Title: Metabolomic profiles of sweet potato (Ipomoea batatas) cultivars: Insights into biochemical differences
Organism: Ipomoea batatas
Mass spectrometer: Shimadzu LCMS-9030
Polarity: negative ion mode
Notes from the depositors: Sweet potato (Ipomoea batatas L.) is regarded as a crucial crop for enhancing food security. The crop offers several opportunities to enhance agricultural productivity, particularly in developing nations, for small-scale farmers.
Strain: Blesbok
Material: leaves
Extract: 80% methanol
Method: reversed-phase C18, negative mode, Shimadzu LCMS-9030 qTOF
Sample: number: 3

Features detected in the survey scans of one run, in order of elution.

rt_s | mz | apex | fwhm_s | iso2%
405 | 593.5388 | 1.7e3 | 4 | -
405 | 574.5151 | 9.9e2 | 1 | -
405 | 478.2856 | 9.3e2 | 6 | -
405 | 695.2026 | 1.4e3 | 8 | -
405 | 630.2295 | 1.2e3 | 5 | -
405 | 578.6199 | 3.5e3 | 9 | -
405 | 578.7016 | 3.4e3 | 13 | 22
405 | 596.2830 | 2.3e3 | 10 | -
405 | 576.8500 | 1.1e3 | 2 | -
405 | 593.9213 | 9.4e2 | 4 | -
405 | 579.6536 | 9.4e2 | 2 | -
405 | 580.0031 | 2.6e3 | 9 | -
405 | 595.0144 | 1.8e3 | 1 | -
405 | 580.8442 | 1.1e3 | 4 | -
405 | 594.5432 | 1.0e3 | 2 | -
406 | 579.9730 | 2.8e3 | 9 | -
406 | 580.0967 | 2.1e3 | 7 | -
406 | 579.7404 | 1.3e3 | 7 | -
406 | 594.0661 | 1.1e3 | 2 | -
406 | 581.0932 | 9.8e2 | 9 | -
406 | 580.8671 | 9.3e2 | 2 | -
406 | 578.6724 | 2.3e3 | 8 | -
406 | 580.1996 | 1.2e3 | 7 | -
406 | 575.0989 | 1.1e3 | 4 | -
406 | 576.8172 | 9.3e2 | 2 | -
406 | 574.7187 | 1.1e3 | 2 | -
406 | 580.6330 | 9.3e2 | 4 | -
406 | 580.3642 | 1.6e3 | 12 | -
406 | 580.6109 | 1.3e3 | 2 | -
406 | 136.8915 | 1.3e3 | 12 | -
406 | 574.6717 | 1.2e3 | 2 | -
406 | 579.9414 | 2.2e3 | 10 | -
406 | 579.8006 | 1.8e3 | 7 | -
406 | 576.9185 | 1.8e3 | 1 | -
406 | 580.5116 | 1.6e3 | 13 | -
406 | 574.6427 | 1.6e3 | 2 | -
406 | 580.5834 | 1.2e3 | 7 | -
407 | 580.9701 | 2.2e3 | 10 | -
407 | 574.7619 | 1.5e3 | 2 | -
407 | 594.0335 | 1.3e3 | 2 | -
